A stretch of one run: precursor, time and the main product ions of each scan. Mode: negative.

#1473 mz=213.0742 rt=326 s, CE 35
strong (>30%): 213.0779
medium (5-30%): 63.9612 64.9690 147.0998 149.1154
weak (<5%): 65.9684 66.9649 92.0493 93.0526 136.0427 137.0461 141.0006 142.0040 146.0964 148.1122 156.0115 157.0151

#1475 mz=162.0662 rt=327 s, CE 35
strong (>30%): 56.9946 61.9871 121.0508
medium (5-30%): 65.0133 66.0086 69.8955 78.9176 82.0397 116.9198 120.0441 120.0553 122.9663 135.0443 136.0506 140.9770
weak (<5%): 69.8982 72.9405 81.0446 97.9193 106.8971 127.8605 132.9146

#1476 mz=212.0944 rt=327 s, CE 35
strong (>30%): 63.9612 64.9690 141.0004 146.0964 148.1121
medium (5-30%): 92.0493 136.0427 156.0115
weak (<5%): 61.9870 93.0332 134.0270

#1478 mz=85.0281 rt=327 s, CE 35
strong (>30%): 85.0282
medium (5-30%): 68.9550 69.9711

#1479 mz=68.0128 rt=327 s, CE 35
strong (>30%): 50.0024 68.0129
weak (<5%): 53.8086 54.7600 56.9040 61.5019 61.5538 65.9974

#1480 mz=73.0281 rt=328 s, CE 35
strong (>30%): 73.0282
weak (<5%): 72.8281 72.9917

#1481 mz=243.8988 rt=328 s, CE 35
strong (>30%): 61.9871 243.8990
medium (5-30%): 197.9058
weak (<5%): 151.9124

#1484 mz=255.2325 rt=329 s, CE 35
strong (>30%): 255.2327

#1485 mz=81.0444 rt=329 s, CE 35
strong (>30%): 81.0445
medium (5-30%): 64.0180 65.0132
weak (<5%): 68.0439

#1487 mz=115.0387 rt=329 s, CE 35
strong (>30%): 59.0127 71.0126 71.0490 72.9410 73.0395 115.0389
medium (5-30%): 50.9164 72.9353 72.9765 74.9926

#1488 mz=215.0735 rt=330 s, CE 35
strong (>30%): 215.0735
medium (5-30%): 65.9570 66.9648 147.0997 149.1154
weak (<5%): 64.9691 81.9519 92.0492 93.0527 122.8929 126.9039 138.0385 139.0419 142.9963 143.9998 144.0078 158.0072 159.0104 171.0197 172.0032 186.8966

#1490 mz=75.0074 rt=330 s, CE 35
strong (>30%): 59.9661 75.0075
weak (<5%): 55.0096 72.9918

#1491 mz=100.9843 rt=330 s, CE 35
strong (>30%): 56.9946 58.0286 60.9919 61.9872 74.9926

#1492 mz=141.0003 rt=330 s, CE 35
strong (>30%): 63.9612 74.9925
medium (5-30%): 51.9566 93.0329 114.0848 141.0005

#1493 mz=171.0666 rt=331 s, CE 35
strong (>30%): 65.0132 144.0557 171.0665
medium (5-30%): 81.0448 89.0132 96.9589 105.0446 106.0396 109.0646 127.0751 129.0445 130.0398 130.8508 150.8199

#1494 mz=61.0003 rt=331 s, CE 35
strong (>30%): 60.9918

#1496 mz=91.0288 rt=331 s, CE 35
strong (>30%): 74.9895 91.0289
medium (5-30%): 50.0024 59.9660 64.0180
weak (<5%): 65.0133 75.9609

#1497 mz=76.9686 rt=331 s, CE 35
strong (>30%): 76.9687
weak (<5%): 59.9660 59.9840

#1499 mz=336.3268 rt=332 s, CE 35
strong (>30%): 336.3272
medium (5-30%): 61.9871
weak (<5%): 57.9061 58.0286 72.9722 73.0472 92.8777 112.8608 267.2830 274.8807 302.0354 318.8869

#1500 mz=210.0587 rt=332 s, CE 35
strong (>30%): 61.9871
weak (<5%): 141.0005 156.0115 210.0588

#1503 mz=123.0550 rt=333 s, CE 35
strong (>30%): 81.0446 82.0285 123.0551
medium (5-30%): 56.9944 58.0285 64.0179 91.1274

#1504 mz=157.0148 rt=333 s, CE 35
strong (>30%): 93.0526 157.0150
medium (5-30%): 79.9799 90.9700 92.0493 130.0399
weak (<5%): 51.0194 61.9693 63.9613 65.0133 72.8977 74.9926 78.9721 80.9640 91.0288 93.9593 113.0596 115.0291 125.9553 139.0758

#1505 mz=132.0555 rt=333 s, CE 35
strong (>30%): 67.0289 91.0288 105.0446 132.0556
medium (5-30%): 53.0776 65.0133 72.9324 77.0132 81.0445 93.0000

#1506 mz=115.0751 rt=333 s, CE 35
strong (>30%): 115.0752
medium (5-30%): 59.0126 71.0125 71.0490 73.0394 96.0845 97.0281

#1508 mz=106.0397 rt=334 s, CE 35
strong (>30%): 106.0398
medium (5-30%): 64.0180 65.0132
weak (<5%): 59.9953 79.0289

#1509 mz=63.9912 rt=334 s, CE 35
strong (>30%): 63.9913
weak (<5%): 63.9613

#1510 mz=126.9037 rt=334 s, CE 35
strong (>30%): 126.9038

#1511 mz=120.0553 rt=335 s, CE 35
strong (>30%): 61.9871 120.0555
weak (<5%): 65.0132 72.8899 72.8928 72.9859 75.0308 79.0289 101.1259 103.9192

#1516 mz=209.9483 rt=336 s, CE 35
strong (>30%): 61.9871 209.9485
weak (<5%): 141.0006 156.0115

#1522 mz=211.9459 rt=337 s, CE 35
strong (>30%): 63.9612 64.9690 141.0005 146.0965 148.1121
medium (5-30%): 92.0493 136.0427 156.0115
weak (<5%): 61.9871 93.0333 134.0270

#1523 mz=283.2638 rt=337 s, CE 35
strong (>30%): 283.2641
weak (<5%): 61.9871

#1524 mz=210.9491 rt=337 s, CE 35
strong (>30%): 61.9871 64.9690 210.9492
medium (5-30%): 63.9612 92.0493 136.0426 141.0004 146.0964 148.1121 156.0114
weak (<5%): 62.9841 93.0332 134.0271 142.0038

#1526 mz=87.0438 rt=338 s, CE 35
strong (>30%): 87.0438
weak (<5%): 58.9401 78.1141

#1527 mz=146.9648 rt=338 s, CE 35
strong (>30%): 61.9871

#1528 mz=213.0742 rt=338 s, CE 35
strong (>30%): 213.0778
medium (5-30%): 63.9612 64.9690 147.0997 149.1154
weak (<5%): 65.9570 65.9684 66.9648 92.0492 93.0526 136.0426 137.0463 141.0005 142.0040 146.0965 148.1121 156.0116 157.0152

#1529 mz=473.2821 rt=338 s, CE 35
strong (>30%): 473.2823
medium (5-30%): 205.1591
weak (<5%): 61.9871 76.9121 81.9611 180.0418 203.8224 299.6824 301.8450 400.4297 412.1648 457.2505

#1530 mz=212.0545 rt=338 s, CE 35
strong (>30%): 63.9612 64.9690 141.0005 146.0965 148.1121
medium (5-30%): 92.0493 136.0427 156.0115
weak (<5%): 61.9871 93.0333 134.0270

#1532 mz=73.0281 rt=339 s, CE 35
strong (>30%): 73.0282
weak (<5%): 72.9918

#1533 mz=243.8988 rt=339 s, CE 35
strong (>30%): 61.9871 243.8991
medium (5-30%): 197.9058
weak (<5%): 151.9126 226.1193

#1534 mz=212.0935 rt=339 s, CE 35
strong (>30%): 63.9612 64.9690 141.0005 146.0965 148.1121
medium (5-30%): 92.0493 136.0426 156.0115
weak (<5%): 61.9871 93.0333 134.0270

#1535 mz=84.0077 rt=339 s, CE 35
strong (>30%): 57.0333 67.0291

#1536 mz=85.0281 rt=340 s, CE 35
strong (>30%): 85.0282
medium (5-30%): 68.9550

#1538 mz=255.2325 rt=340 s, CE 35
strong (>30%): 255.2327

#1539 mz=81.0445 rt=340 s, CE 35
strong (>30%): 81.0446
medium (5-30%): 64.0180 65.0133

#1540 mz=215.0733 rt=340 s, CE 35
strong (>30%): 215.0736
medium (5-30%): 65.9570 66.9648 143.9997 147.0999 149.1155
weak (<5%): 64.9690 81.9520 92.0493 93.0527 122.8928 126.9040 138.0385 139.0419 142.9964 144.0080 158.0076 159.0109 171.0191 171.1017 186.8969

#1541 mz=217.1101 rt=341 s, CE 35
strong (>30%): 61.9872 124.8903 126.9041 130.0860 173.0923 187.1079
medium (5-30%): 53.0320 55.0434 129.1026 140.1266 145.0114 164.1730 168.8152 200.0011 217.1071

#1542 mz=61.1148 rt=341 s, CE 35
strong (>30%): 60.9918

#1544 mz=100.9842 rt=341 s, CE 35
strong (>30%): 56.9945 60.9918 61.9871 74.9924
medium (5-30%): 58.0285

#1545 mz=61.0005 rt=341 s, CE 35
strong (>30%): 60.9918

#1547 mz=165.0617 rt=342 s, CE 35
strong (>30%): 61.9871 79.9560
medium (5-30%): 80.9639 82.0398 121.0282 149.0086
weak (<5%): 66.0087 80.9157 80.9734 92.9999

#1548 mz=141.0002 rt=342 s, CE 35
strong (>30%): 63.9612 74.9925 141.0005
medium (5-30%): 79.0071 80.0819 93.0332

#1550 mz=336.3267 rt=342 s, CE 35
strong (>30%): 336.3271
weak (<5%): 58.0285 61.9871 222.0938 225.1387 270.1468 274.8810 294.3514 318.8876

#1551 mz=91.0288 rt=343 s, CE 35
strong (>30%): 91.0289
medium (5-30%): 50.0024 59.9660 74.9895
weak (<5%): 59.0125 64.0179 72.9446 75.9610

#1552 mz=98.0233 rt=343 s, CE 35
strong (>30%): 98.0235
medium (5-30%): 69.7794
weak (<5%): 61.3972 61.7429 72.7627 72.8002

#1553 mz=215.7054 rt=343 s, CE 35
strong (>30%): 126.9039 144.0080
medium (5-30%): 53.9670 56.9378 58.0089 65.9569 66.8827 66.9648 68.9640 68.9689 92.0494 93.0526 96.0841 119.1075 145.0008 146.0964 148.1027 148.1122 150.1194 150.9124 176.0324 198.0805

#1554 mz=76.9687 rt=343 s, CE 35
strong (>30%): 76.9688
weak (<5%): 59.9660 59.9840

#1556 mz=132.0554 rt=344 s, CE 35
strong (>30%): 67.0289 91.0289 105.0445 132.0556
medium (5-30%): 64.0179 65.0131 77.0131 81.0445 93.0000
weak (<5%): 77.0503 110.0631

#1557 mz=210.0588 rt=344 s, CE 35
strong (>30%): 61.9871
weak (<5%): 141.0004 156.0115 210.0588

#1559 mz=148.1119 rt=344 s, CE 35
strong (>30%): 92.0492 106.0397 146.0966 148.1120
medium (5-30%): 50.9925 61.9871 63.9914 65.0132 65.9971 72.9192 72.9316 72.9654 121.0395

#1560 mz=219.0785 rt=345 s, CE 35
strong (>30%): 83.0490 85.0282 88.0562 101.0230 145.0495 162.0581
medium (5-30%): 96.9393 101.0599 106.0231 159.8911 160.1658

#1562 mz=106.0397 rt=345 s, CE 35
strong (>30%): 106.0398
medium (5-30%): 64.0180 65.0132
weak (<5%): 59.9953 73.8892

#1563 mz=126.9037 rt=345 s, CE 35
strong (>30%): 126.9038

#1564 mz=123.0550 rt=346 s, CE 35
strong (>30%): 81.0445 123.0552
medium (5-30%): 56.9945 58.0286 60.0324 65.0133 82.0285 82.0399 96.0442

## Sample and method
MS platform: Q Exactive
Preparation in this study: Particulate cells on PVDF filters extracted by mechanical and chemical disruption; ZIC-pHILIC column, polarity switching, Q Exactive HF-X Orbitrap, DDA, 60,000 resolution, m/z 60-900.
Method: HILIC negative mode DDA
Run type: pooled QC
This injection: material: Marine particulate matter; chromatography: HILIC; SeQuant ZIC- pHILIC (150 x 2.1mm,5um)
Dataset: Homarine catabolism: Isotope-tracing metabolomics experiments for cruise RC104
